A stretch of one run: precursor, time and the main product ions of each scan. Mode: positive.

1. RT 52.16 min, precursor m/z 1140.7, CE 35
1011.5 6
1054.5 5
1081.6 33
1082.5 100
1083.6 7
1121.7 9
1122.5 43
1123.5 5

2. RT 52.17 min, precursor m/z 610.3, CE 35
174.2 3
192.2 2
195.2 16
224.1 3
236.2 8
336.2 2
348.2 2
365.2 13
366.2 5
368.1 12
369.3 3
397.2 90
398.2 25
434.2 3
436.2 12
437.2 3
448.1 100
449.2 25
577.3 21
578.3 9
591.2 2
592.2 3

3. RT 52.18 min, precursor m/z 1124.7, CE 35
863.5 3
864.5 3
949.6 2
994.5 6
995.5 7
1037.5 3
1038.5 4
1065.6 58
1066.5 100
1067.6 7
1095.5 2
1096.6 3
1105.5 12
1106.5 26
1107.5 2

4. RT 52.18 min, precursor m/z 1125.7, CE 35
864.5 2
865.4 3
995.6 4
996.6 9
1038.7 3
1039.6 6
1063.7 2
1065.5 4
1066.6 51
1067.6 100
1068.5 7
1097.6 3
1106.5 9
1107.5 30
1108.6 2

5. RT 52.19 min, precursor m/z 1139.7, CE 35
914.4 2
1010.5 6
1053.5 4
1081.5 100
1082.5 11
1121.5 41
1122.5 4

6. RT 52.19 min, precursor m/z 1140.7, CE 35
1011.5 5
1054.5 4
1081.6 23
1082.5 100
1083.6 6
1112.6 2
1122.4 48
1123.5 4

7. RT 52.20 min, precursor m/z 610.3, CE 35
174.2 3
195.1 18
224.3 3
236.2 10
365.2 15
366.2 5
368.1 10
369.2 3
380.1 2
397.2 90
398.2 23
404.2 2
413.2 2
434.2 3
436.1 13
437.2 3
448.2 100
449.2 24
577.2 21
578.3 9
591.2 3
592.2 4

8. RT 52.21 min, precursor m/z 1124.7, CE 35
863.4 4
864.4 3
898.5 2
994.5 7
995.5 8
1037.6 4
1038.6 6
1065.5 80
1066.5 100
1067.5 6
1095.5 3
1096.6 3
1105.5 19
1106.5 29

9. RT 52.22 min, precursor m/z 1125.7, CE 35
864.4 3
865.4 2
950.6 2
995.5 8
996.5 9
1038.5 5
1039.6 6
1066.5 99
1067.5 100
1068.5 5
1096.6 3
1097.6 3
1106.6 19
1107.6 30

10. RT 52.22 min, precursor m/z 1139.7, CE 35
1010.4 5
1053.4 5
1081.5 100
1082.6 9
1111.5 3
1121.5 36
1122.6 5

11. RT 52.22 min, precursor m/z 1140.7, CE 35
1010.6 3
1011.5 5
1053.5 2
1054.6 6
1081.6 44
1082.5 100
1083.6 5
1112.6 3
1121.6 15
1122.6 40
1123.5 2

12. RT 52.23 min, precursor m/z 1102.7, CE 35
339.2 11
340.2 3
372.3 3
391.2 5
485.2 11
486.3 29
504.2 3
514.2 3
599.2 5
607.3 7
608.4 10
647.3 21
648.3 35
665.2 84
666.2 100
818.5 3
860.6 3
874.4 3
875.6 4
876.4 3
892.3 5
893.2 7
971.2 5
989.6 10
1044.3 26
1074.6 6
1083.9 8
1084.5 36

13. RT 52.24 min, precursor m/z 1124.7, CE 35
863.4 2
864.5 3
949.6 2
994.7 4
995.6 8
1037.7 3
1038.6 7
1062.6 2
1065.7 44
1066.6 100
1067.6 7
1096.5 4
1105.7 10
1106.6 26

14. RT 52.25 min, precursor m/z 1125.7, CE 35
864.5 3
865.4 3
950.6 2
995.6 3
996.5 9
1038.4 2
1039.5 7
1065.8 3
1066.7 29
1067.6 100
1068.6 6
1097.6 4
1107.0 11
1107.6 22

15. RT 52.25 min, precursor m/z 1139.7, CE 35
914.4 2
1010.5 4
1053.4 4
1081.5 100
1082.5 12
1111.5 2
1121.5 36
1122.5 5

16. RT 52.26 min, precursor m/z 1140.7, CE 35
1011.5 5
1053.6 3
1054.5 4
1081.5 43
1082.5 100
1083.5 5
1112.5 3
1121.6 14
1122.5 39
1123.6 3

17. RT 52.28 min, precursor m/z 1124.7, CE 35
864.4 4
949.6 3
994.8 3
995.6 10
1037.7 2
1038.6 7
1065.7 31
1066.6 100
1067.5 10
1096.5 4
1105.6 4
1106.6 30
1107.7 3

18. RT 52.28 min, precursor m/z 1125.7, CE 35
864.5 4
865.5 2
950.5 2
995.5 6
996.5 7
1038.6 4
1039.6 6
1063.6 3
1065.8 8
1066.6 70
1067.5 100
1068.7 6
1096.5 2
1097.5 3
1106.5 18
1107.6 27

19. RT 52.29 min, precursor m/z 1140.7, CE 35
1010.5 3
1011.5 4
1053.5 3
1054.5 4
1081.5 55
1082.5 100
1083.5 5
1111.6 2
1112.6 3
1121.5 19
1122.5 42

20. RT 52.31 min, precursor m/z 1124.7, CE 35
864.4 3
994.7 3
995.6 8
1038.5 6
1062.5 3
1065.7 23
1066.6 100
1067.5 9
1096.7 4
1105.9 5
1106.6 24
1107.5 3

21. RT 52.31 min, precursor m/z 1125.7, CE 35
864.5 2
865.4 3
950.6 3
995.4 6
996.5 10
1038.9 4
1039.7 6
1063.7 2
1066.0 12
1066.8 64
1067.6 100
1068.6 8
1097.5 4
1106.5 11
1107.6 32

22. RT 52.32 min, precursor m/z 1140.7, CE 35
1011.5 4
1054.5 4
1081.8 29
1082.5 100
1083.6 9
1112.5 3
1121.8 7
1122.6 42
1123.6 4

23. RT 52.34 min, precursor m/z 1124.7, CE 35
864.4 4
994.5 2
995.5 9
1038.6 7
1062.5 2
1065.7 24
1066.6 100
1067.6 9
1096.7 3
1105.7 6
1106.6 28
1107.7 2

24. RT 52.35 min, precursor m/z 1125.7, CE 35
864.4 3
865.4 3
995.1 3
995.8 6
996.6 8
1038.6 4
1039.6 6
1066.5 72
1067.5 100
1068.6 4
1096.5 2
1097.5 4
1106.5 16
1107.5 29

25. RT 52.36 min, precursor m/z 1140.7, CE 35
1010.5 3
1011.5 5
1053.7 2
1054.6 4
1081.6 43
1082.5 100
1083.5 7
1112.6 3
1121.7 17
1122.6 35
1123.5 3

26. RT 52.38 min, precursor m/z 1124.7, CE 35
863.3 2
864.4 4
949.5 2
994.5 4
995.5 8
1037.6 2
1038.6 6
1062.6 2
1065.7 46
1066.6 100
1067.5 8
1096.5 3
1105.6 8
1106.6 29

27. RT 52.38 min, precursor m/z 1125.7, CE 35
864.5 4
865.6 4
950.6 3
995.5 7
996.5 8
1038.6 4
1039.5 6
1066.0 15
1066.7 75
1067.6 100
1068.5 5
1096.6 3
1097.5 4
1106.5 18
1107.5 32

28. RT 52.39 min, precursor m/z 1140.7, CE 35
1010.5 2
1011.5 5
1053.8 2
1054.5 4
1081.5 40
1082.5 100
1083.5 6
1112.6 2
1121.5 14
1122.5 41
1123.6 2

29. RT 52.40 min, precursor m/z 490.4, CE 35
151.1 100
168.0 64
473.5 8

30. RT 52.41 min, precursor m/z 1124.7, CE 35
864.5 4
994.6 3
995.5 8
1037.5 2
1038.6 8
1065.6 40
1066.6 100
1067.6 9
1096.7 4
1105.6 8
1106.6 25
1107.6 2

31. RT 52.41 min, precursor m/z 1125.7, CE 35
864.4 2
865.5 3
950.5 2
995.6 6
996.6 6
1038.8 3
1039.6 5
1063.7 2
1066.5 47
1067.5 100
1068.5 6
1097.5 3
1106.8 11
1107.6 25

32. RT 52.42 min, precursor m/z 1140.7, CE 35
1010.6 2
1011.6 5
1054.5 6
1081.7 52
1082.5 100
1083.5 8
1112.6 3
1121.7 19
1122.5 39
1123.6 3

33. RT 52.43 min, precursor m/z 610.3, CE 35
174.1 3
195.2 17
224.2 3
236.1 8
348.2 2
365.2 12
366.2 6
368.2 9
369.2 3
380.1 2
397.2 90
398.3 24
434.2 2
436.1 15
437.1 3
448.2 100
449.2 23
577.2 20
578.2 9
592.2 3

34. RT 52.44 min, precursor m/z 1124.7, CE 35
864.5 4
899.6 2
994.5 4
995.5 8
1037.7 2
1038.6 6
1065.6 31
1066.6 100
1067.5 9
1096.7 3
1105.7 8
1106.6 26
1107.6 2

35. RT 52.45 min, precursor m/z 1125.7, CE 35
864.5 2
865.4 3
995.8 3
996.6 7
1038.5 2
1039.5 6
1065.9 6
1066.8 39
1067.6 100
1068.5 5
1097.6 4
1106.8 7
1107.6 27

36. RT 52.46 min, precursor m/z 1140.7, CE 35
1011.5 5
1054.5 5
1081.7 33
1082.5 100
1083.6 8
1112.6 3
1121.8 9
1122.5 41
1123.5 2

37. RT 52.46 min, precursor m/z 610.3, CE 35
174.1 3
192.1 2
195.1 17
196.2 2
224.2 2
236.2 9
336.3 3
365.2 15
366.2 6
368.1 13
369.2 2
380.2 2
397.2 93
398.3 27
404.3 2
413.2 2
436.2 11
437.2 3
448.2 100
449.3 26
577.2 21
578.2 9
592.2 4

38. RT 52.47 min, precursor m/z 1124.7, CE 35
863.5 3
864.4 4
899.5 2
949.6 3
994.5 5
995.6 9
1037.6 2
1038.6 6
1065.6 60
1066.5 100
1067.6 8
1096.6 4
1105.7 13
1106.6 27

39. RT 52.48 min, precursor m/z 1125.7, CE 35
864.5 2
865.5 3
900.5 2
950.6 2
995.4 4
996.5 9
1039.5 7
1065.7 4
1066.8 54
1067.6 100
1068.5 9
1097.6 3
1106.6 9
1107.6 33
1108.6 2

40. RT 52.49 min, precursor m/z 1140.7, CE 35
1010.4 3
1011.5 5
1053.5 2
1054.5 4
1081.5 49
1082.5 100
1083.5 6
1112.5 2
1121.5 18
1122.5 39
1123.6 3

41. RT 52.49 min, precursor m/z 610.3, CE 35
174.1 3
192.2 2
195.1 18
224.2 2
236.2 8
336.1 2
348.2 2
365.2 14
366.2 4
368.1 10
369.3 2
397.2 92
398.2 22
404.1 3
434.2 2
436.1 13
437.3 2
448.2 100
449.2 21
577.2 20
578.2 8
592.2 3

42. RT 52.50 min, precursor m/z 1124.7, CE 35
863.3 3
864.5 3
899.5 2
949.6 2
994.5 4
995.5 10
1037.6 3
1038.6 6
1062.6 2
1065.5 53
1066.5 100
1067.5 8
1096.6 3
1105.6 10
1106.6 28
1107.7 2

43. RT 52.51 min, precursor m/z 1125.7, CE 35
864.5 3
865.5 3
899.4 2
995.5 6
996.6 9
1038.6 3
1039.6 7
1063.7 2
1065.5 3
1066.6 60
1067.6 100
1068.6 5
1097.6 4
1106.6 13
1107.6 28

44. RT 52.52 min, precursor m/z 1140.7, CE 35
1010.5 3
1011.5 5
1053.6 3
1054.5 5
1081.6 64
1082.5 100
1083.6 9
1112.5 3
1121.6 23
1122.6 43
1123.7 2

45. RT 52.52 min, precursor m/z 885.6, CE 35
547.2 70
575.2 3
579.3 7
607.2 100
857.6 18

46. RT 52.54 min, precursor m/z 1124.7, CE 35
864.4 4
899.6 2
994.6 4
995.5 8
1038.6 7
1062.6 3
1065.6 29
1066.5 100
1067.6 10
1096.5 4
1105.5 4
1106.6 29
1107.6 3

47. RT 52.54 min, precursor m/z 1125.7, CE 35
865.5 2
950.5 2
995.6 3
996.5 6
1039.5 6
1066.4 14
1067.5 100
1068.5 8
1097.5 4
1107.5 28

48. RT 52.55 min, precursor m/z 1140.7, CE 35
1010.4 3
1011.5 5
1053.6 3
1054.6 5
1081.5 67
1082.5 100
1083.5 6
1112.5 2
1121.5 24
1122.5 39
1123.5 3

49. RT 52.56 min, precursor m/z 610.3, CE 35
174.1 3
192.2 2
195.1 18
224.2 3
236.1 10
336.2 3
365.2 14
366.2 5
368.2 12
369.2 3
397.2 87
398.2 25
404.1 2
434.2 3
436.1 15
437.3 3
448.2 100
449.2 22
549.3 3
577.2 21
578.3 9
581.3 4
591.2 3
592.2 3

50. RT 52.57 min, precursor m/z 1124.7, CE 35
863.5 3
864.5 3
949.6 2
994.6 5
995.5 10
1037.5 3
1038.6 7
1062.7 2
1065.5 61
1066.5 100
1067.5 8
1095.6 2
1096.6 5
1105.6 12
1106.6 26
1107.6 2

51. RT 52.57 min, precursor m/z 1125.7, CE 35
864.5 3
865.5 4
900.6 2
995.7 4
996.6 6
1039.5 6
1066.5 35
1067.5 100
1068.6 5
1097.6 2
1106.8 9
1107.6 23

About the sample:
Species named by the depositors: Spinacia oleracea
Mass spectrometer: LTQ-FT (Thermo Fisher Scientific)
Run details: cultivar: Kurohaminstarland; organism: Spinacia oleracea; treatment: normal film; tissue: leaf
